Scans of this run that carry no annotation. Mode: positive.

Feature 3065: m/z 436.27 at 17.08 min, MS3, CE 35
• mz 199.0740 intens 6
• mz 202.5603 intens 7
• mz 220.1290 intens 5
• mz 299.8279 intens 9
• mz 313.4507 intens 3
• mz 321.0323 intens 10
• mz 331.0210 intens 25
• mz 387.6222 intens 4
• mz 400.0094 intens 20
• mz 401.2253 intens 8
• mz 409.3518 intens 10
• mz 418.2430 intens 100
• mz 419.2332 intens 36

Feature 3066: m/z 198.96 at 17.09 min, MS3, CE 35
• mz 69.9350 intens 4
• mz 125.1109 intens 13
• mz 153.0606 intens 36
• mz 155.0586 intens 3
• mz 171.0711 intens 100
• mz 181.1005 intens 88

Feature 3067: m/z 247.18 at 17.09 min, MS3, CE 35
• mz 115.9785 intens 19
• mz 132.9028 intens 15
• mz 137.0956 intens 7
• mz 149.9364 intens 68
• mz 153.1347 intens 50
• mz 199.2999 intens 100
• mz 201.1703 intens 79
• mz 211.0859 intens 22
• mz 229.1100 intens 70

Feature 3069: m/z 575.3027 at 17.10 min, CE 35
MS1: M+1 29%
• mz 217.0711 intens 8
• mz 227.0365 intens 5
• mz 234.1937 intens 5
• mz 313.1044 intens 4
• mz 330.1060 intens 6
• mz 331.1284 intens 27
• mz 342.2906 intens 7
• mz 349.1584 intens 38
• mz 415.3029 intens 4
• mz 425.1937 intens 10
• mz 443.2630 intens 82
• mz 539.2523 intens 4
• mz 557.2932 intens 100
• mz 558.3923 intens 22

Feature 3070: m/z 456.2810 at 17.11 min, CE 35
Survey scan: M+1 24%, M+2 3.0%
• mz 244.1249 intens 100

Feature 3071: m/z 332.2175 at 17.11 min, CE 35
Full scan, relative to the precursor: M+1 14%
• mz 185.0991 intens 9
• mz 213.0449 intens 100
• mz 243.0439 intens 20
• mz 314.2177 intens 72

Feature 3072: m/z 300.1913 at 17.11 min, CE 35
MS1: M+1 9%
• mz 183.1466 intens 14
• mz 187.0618 intens 100
• mz 211.0055 intens 82
• mz 282.1600 intens 3

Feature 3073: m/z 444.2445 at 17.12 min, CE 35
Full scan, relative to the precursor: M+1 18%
• mz 197.1597 intens 3
• mz 203.0431 intens 54
• mz 214.1122 intens 9
• mz 224.0564 intens 3
• mz 241.9963 intens 40
• mz 244.1340 intens 5
• mz 245.1330 intens 4
• mz 426.3098 intens 100
• mz 427.2440 intens 55

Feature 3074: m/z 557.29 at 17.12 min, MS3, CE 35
• mz 226.4084 intens 5
• mz 227.1749 intens 9
• mz 244.1527 intens 6
• mz 258.0251 intens 3
• mz 285.1985 intens 8
• mz 313.3714 intens 5
• mz 314.2610 intens 3
• mz 331.2107 intens 100
• mz 426.2885 intens 4
• mz 443.5798 intens 4
• mz 444.4117 intens 9
• mz 539.1992 intens 10
• mz 540.2650 intens 19

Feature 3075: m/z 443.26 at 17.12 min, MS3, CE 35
• mz 129.9646 intens 4
• mz 171.0379 intens 7
• mz 199.1001 intens 17
• mz 217.0359 intens 100
• mz 227.0576 intens 25
• mz 312.2651 intens 4
• mz 329.6340 intens 6
• mz 330.2485 intens 27
• mz 342.1245 intens 42
• mz 397.5591 intens 4
• mz 415.2130 intens 14
• mz 425.3110 intens 23

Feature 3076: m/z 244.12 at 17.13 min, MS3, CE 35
• mz 129.9494 intens 5
• mz 147.0338 intens 92
• mz 198.2681 intens 3
• mz 226.2118 intens 12
• mz 227.1041 intens 100

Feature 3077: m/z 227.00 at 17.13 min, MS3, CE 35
• mz 69.9057 intens 57
• mz 86.3433 intens 31
• mz 97.8500 intens 30
• mz 115.6288 intens 28
• mz 151.0965 intens 44
• mz 199.1953 intens 58
• mz 209.1329 intens 100

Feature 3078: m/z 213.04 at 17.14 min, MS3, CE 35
• mz 185.1362 intens 100

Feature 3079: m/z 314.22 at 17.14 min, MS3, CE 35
• mz 129.9763 intens 3
• mz 201.1001 intens 100
• mz 215.1096 intens 15
• mz 229.0768 intens 6
• mz 243.1169 intens 81
• mz 267.1826 intens 5

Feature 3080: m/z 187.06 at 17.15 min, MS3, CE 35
• mz 69.8954 intens 100
• mz 141.0164 intens 8
• mz 168.9602 intens 6

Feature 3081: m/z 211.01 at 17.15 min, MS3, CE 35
• mz 69.9419 intens 3
• mz 125.7910 intens 4
• mz 154.8229 intens 11
• mz 183.0580 intens 100

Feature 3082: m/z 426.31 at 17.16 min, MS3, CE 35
• mz 196.1259 intens 41
• mz 203.0283 intens 5
• mz 224.0779 intens 100
• mz 321.2156 intens 4
• mz 384.4503 intens 7
• mz 408.4308 intens 4

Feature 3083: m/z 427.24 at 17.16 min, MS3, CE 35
• mz 203.1166 intens 100
• mz 322.0468 intens 5
• mz 384.4814 intens 3
• mz 409.2137 intens 14

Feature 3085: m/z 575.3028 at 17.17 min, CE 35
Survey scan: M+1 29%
• mz 217.0644 intens 6
• mz 227.1404 intens 4
• mz 234.0237 intens 4
• mz 313.1619 intens 5
• mz 330.0592 intens 5
• mz 331.1685 intens 22
• mz 342.1776 intens 9
• mz 349.1913 intens 36
• mz 425.2597 intens 10
• mz 443.2797 intens 88
• mz 462.3341 intens 5
• mz 539.2719 intens 7
• mz 557.3193 intens 100
• mz 558.3476 intens 26

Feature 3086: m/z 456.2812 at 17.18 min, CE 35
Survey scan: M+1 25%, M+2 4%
• mz 244.1121 intens 100

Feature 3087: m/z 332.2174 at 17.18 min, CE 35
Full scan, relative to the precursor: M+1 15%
• mz 185.0083 intens 8
• mz 213.0696 intens 100
• mz 243.0977 intens 18
• mz 314.1942 intens 66

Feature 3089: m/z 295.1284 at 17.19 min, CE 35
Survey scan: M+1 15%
• mz 119.9649 intens 85
• mz 130.0525 intens 13
• mz 147.9482 intens 100
• mz 249.1549 intens 19
• mz 260.0773 intens 18
• mz 277.1133 intens 97

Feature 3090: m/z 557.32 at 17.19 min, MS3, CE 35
• mz 226.5086 intens 4
• mz 244.0940 intens 4
• mz 285.0945 intens 7
• mz 314.1995 intens 3
• mz 331.1193 intens 100
• mz 443.2282 intens 4
• mz 444.2697 intens 9
• mz 522.5428 intens 5
• mz 539.2228 intens 13
• mz 540.3688 intens 16

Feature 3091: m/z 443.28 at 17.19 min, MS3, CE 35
• mz 130.0185 intens 3
• mz 199.0263 intens 20
• mz 217.0906 intens 100
• mz 227.0905 intens 34
• mz 312.2139 intens 5
• mz 330.1630 intens 30
• mz 342.2621 intens 34
• mz 399.3836 intens 5
• mz 415.3248 intens 9
• mz 425.2894 intens 37

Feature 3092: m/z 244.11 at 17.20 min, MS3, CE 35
• mz 130.0712 intens 10
• mz 147.0146 intens 94
• mz 225.9500 intens 5
• mz 227.1431 intens 100

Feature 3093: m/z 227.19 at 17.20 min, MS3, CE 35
• mz 69.9392 intens 28
• mz 199.0399 intens 100

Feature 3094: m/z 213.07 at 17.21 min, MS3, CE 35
• mz 185.0313 intens 100

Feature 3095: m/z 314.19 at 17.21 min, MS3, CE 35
• mz 201.0933 intens 100
• mz 215.1371 intens 11
• mz 229.2373 intens 9
• mz 243.1968 intens 66
• mz 267.2643 intens 7

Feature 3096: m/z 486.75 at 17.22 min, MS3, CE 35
• mz 228.8861 intens 43
• mz 285.0924 intens 34
• mz 290.2148 intens 39
• mz 330.1590 intens 20
• mz 368.2191 intens 16
• mz 440.3347 intens 37
• mz 441.2596 intens 100
• mz 470.4753 intens 38

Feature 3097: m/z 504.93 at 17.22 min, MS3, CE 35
• mz 279.2146 intens 55
• mz 291.1672 intens 11
• mz 318.2004 intens 21
• mz 330.2976 intens 19
• mz 337.3607 intens 15
• mz 355.1586 intens 19
• mz 417.2315 intens 11
• mz 458.7399 intens 32
• mz 460.6586 intens 33
• mz 468.3746 intens 21
• mz 486.2902 intens 100
• mz 487.2524 intens 73
• mz 495.3654 intens 28
• mz 496.3431 intens 32

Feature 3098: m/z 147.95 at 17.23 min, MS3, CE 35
• mz 83.9497 intens 3
• mz 101.9540 intens 14
• mz 130.0504 intens 100

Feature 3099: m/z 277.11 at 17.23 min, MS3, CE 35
• mz 119.9065 intens 99
• mz 129.8661 intens 4
• mz 231.2346 intens 5
• mz 249.0518 intens 100
• mz 258.9918 intens 12
• mz 260.2009 intens 99

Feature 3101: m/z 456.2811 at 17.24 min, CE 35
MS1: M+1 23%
• mz 227.1520 intens 3
• mz 244.1852 intens 100

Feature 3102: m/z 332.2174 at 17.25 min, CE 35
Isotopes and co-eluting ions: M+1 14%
• mz 185.0241 intens 10
• mz 213.0211 intens 100
• mz 243.0879 intens 18
• mz 314.1975 intens 73

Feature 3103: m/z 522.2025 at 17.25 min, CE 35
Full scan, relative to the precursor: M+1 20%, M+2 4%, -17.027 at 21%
• mz 162.9398 intens 3
• mz 324.9334 intens 36
• mz 342.8702 intens 9
• mz 373.1855 intens 12
• mz 485.3737 intens 3
• mz 486.8336 intens 100
• mz 503.2195 intens 12
• mz 504.1933 intens 24
• mz 504.8349 intens 77

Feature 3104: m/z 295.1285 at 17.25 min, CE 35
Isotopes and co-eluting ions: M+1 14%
• mz 119.9445 intens 84
• mz 130.0052 intens 9
• mz 148.0047 intens 100
• mz 249.1462 intens 28
• mz 260.1832 intens 13
• mz 277.1707 intens 89
• mz 285.8777 intens 5

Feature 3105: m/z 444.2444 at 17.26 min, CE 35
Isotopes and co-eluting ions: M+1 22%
• mz 203.1114 intens 60
• mz 214.1816 intens 6
• mz 224.0326 intens 5
• mz 242.1421 intens 44
• mz 288.3437 intens 4
• mz 425.7021 intens 7
• mz 426.3295 intens 100
• mz 427.2094 intens 46
• mz 435.4733 intens 3

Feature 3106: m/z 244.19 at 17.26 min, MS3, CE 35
• mz 129.9683 intens 11
• mz 146.9637 intens 100
• mz 226.1677 intens 10
• mz 227.0612 intens 91

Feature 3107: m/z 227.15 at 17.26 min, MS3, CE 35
• mz 69.9676 intens 100
• mz 97.8022 intens 48
• mz 199.1060 intens 45

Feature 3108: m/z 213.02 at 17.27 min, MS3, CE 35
• mz 185.0225 intens 100

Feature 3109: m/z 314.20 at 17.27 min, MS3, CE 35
• mz 201.0546 intens 100
• mz 215.1309 intens 10
• mz 229.0886 intens 11
• mz 243.2169 intens 66
• mz 267.2344 intens 4

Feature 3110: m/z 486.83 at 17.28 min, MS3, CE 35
• mz 235.7563 intens 13
• mz 242.1470 intens 22
• mz 258.2196 intens 12
• mz 300.1880 intens 8
• mz 311.1946 intens 17
• mz 330.1313 intens 69
• mz 381.5755 intens 16
• mz 449.7170 intens 12
• mz 450.6821 intens 28
• mz 458.2361 intens 25
• mz 462.0844 intens 36
• mz 468.6159 intens 100

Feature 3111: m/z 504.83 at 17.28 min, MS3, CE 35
• mz 214.3946 intens 31
• mz 243.1266 intens 38
• mz 285.7333 intens 40
• mz 318.2284 intens 34
• mz 324.1834 intens 29
• mz 366.7455 intens 51
• mz 391.5671 intens 47
• mz 392.1966 intens 46
• mz 427.1310 intens 15
• mz 442.4553 intens 34
• mz 458.4429 intens 34
• mz 468.5476 intens 100
• mz 485.9147 intens 41
• mz 487.1479 intens 73

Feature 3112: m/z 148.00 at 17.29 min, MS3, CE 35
• mz 101.8793 intens 16
• mz 130.0011 intens 100

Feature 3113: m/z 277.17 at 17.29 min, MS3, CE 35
• mz 119.9995 intens 100
• mz 148.1490 intens 6
• mz 249.1651 intens 88
• mz 259.0857 intens 21
• mz 260.0630 intens 90

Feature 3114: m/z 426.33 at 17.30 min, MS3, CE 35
• mz 196.1870 intens 60
• mz 203.1476 intens 7
• mz 224.0946 intens 100
• mz 321.0970 intens 3
• mz 325.2150 intens 4
• mz 383.8753 intens 5
• mz 384.5008 intens 9
• mz 408.3861 intens 8
• mz 409.3429 intens 15

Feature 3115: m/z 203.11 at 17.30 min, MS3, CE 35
• mz 69.9553 intens 100
• mz 116.0907 intens 6
• mz 185.0384 intens 63

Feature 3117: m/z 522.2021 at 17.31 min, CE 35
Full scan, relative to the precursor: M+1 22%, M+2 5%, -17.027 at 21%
• mz 162.9453 intens 4
• mz 324.8416 intens 34
• mz 343.1237 intens 9
• mz 373.1761 intens 11
• mz 486.2619 intens 14
• mz 486.8954 intens 100
• mz 503.2949 intens 10
• mz 504.3471 intens 25
• mz 504.9617 intens 76

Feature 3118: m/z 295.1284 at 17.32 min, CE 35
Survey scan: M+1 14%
• mz 119.9506 intens 88
• mz 130.0008 intens 9
• mz 147.9398 intens 100
• mz 249.1698 intens 14
• mz 260.0639 intens 14
• mz 277.0642 intens 90
• mz 286.0258 intens 6

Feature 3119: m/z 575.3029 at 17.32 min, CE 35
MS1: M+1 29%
• mz 217.1251 intens 8
• mz 313.2690 intens 5
• mz 331.1227 intens 23
• mz 332.1691 intens 5
• mz 342.2347 intens 7
• mz 349.1498 intens 39
• mz 350.2890 intens 6
• mz 425.1725 intens 8
• mz 443.2541 intens 86
• mz 444.3047 intens 19
• mz 540.3397 intens 8
• mz 557.3217 intens 100
• mz 558.3018 intens 48
• mz 559.3196 intens 5

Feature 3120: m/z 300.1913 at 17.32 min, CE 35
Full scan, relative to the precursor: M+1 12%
• mz 183.1487 intens 11
• mz 187.0511 intens 100
• mz 211.0214 intens 68
• mz 282.1227 intens 4

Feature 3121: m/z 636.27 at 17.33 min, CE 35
• mz 244.1746 intens 10
• mz 324.8799 intens 100
• mz 341.1398 intens 11
• mz 342.9500 intens 9
• mz 359.2518 intens 9
• mz 403.1880 intens 7
• mz 486.1334 intens 10
• mz 486.9572 intens 75
• mz 505.0770 intens 16
• mz 530.2673 intens 12
• mz 531.0717 intens 11
• mz 600.3240 intens 13
• mz 617.1935 intens 12
• mz 618.5511 intens 27

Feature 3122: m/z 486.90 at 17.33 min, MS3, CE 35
• mz 162.6236 intens 36
• mz 216.3041 intens 20
• mz 278.1241 intens 26
• mz 306.2599 intens 33
• mz 324.8857 intens 100
• mz 357.3995 intens 13
• mz 358.4320 intens 14
• mz 373.5394 intens 13
• mz 450.1547 intens 42
• mz 451.1335 intens 36
• mz 453.1032 intens 11
• mz 458.2187 intens 19
• mz 468.2685 intens 49
• mz 469.4343 intens 21

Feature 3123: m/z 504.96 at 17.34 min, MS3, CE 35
• mz 279.3333 intens 41
• mz 330.0427 intens 17
• mz 342.7655 intens 25
• mz 385.1948 intens 22
• mz 387.1328 intens 43
• mz 389.3886 intens 100
• mz 429.0454 intens 11
• mz 468.5892 intens 16
• mz 469.5346 intens 40
• mz 486.5034 intens 32
• mz 487.4542 intens 34

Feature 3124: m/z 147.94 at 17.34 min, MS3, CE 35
• mz 101.9629 intens 18
• mz 129.9321 intens 100

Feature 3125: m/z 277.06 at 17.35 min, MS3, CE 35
• mz 119.9823 intens 84
• mz 131.0651 intens 5
• mz 148.0422 intens 8
• mz 249.1749 intens 92
• mz 258.9776 intens 10
• mz 260.1422 intens 100

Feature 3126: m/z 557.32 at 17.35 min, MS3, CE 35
• mz 226.1148 intens 4
• mz 227.0728 intens 7
• mz 285.2867 intens 5
• mz 312.9785 intens 4
• mz 314.1697 intens 4
• mz 331.1812 intens 100
• mz 425.2403 intens 4
• mz 444.2345 intens 14
• mz 539.3148 intens 13
• mz 540.3792 intens 22

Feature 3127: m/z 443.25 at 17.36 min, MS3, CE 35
• mz 130.0952 intens 5
• mz 199.0785 intens 15
• mz 217.0903 intens 100
• mz 227.0554 intens 32
• mz 286.3298 intens 6
• mz 312.2069 intens 5
• mz 330.1144 intens 20
• mz 340.3667 intens 4
• mz 342.2110 intens 24
• mz 397.1697 intens 9
• mz 399.3178 intens 7
• mz 415.2480 intens 5
• mz 425.2200 intens 32

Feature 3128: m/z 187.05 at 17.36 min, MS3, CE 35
• mz 69.8742 intens 100
• mz 140.9727 intens 5
• mz 168.9777 intens 4

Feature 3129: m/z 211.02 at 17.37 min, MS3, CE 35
• mz 125.9850 intens 8
• mz 167.1471 intens 4
• mz 183.0525 intens 100

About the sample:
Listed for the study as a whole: food metagenome, blank sample
Instrument: LTQ-FT (Thermo Fisher Scientific)
This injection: food: Natto; organism: food metagenome
Project: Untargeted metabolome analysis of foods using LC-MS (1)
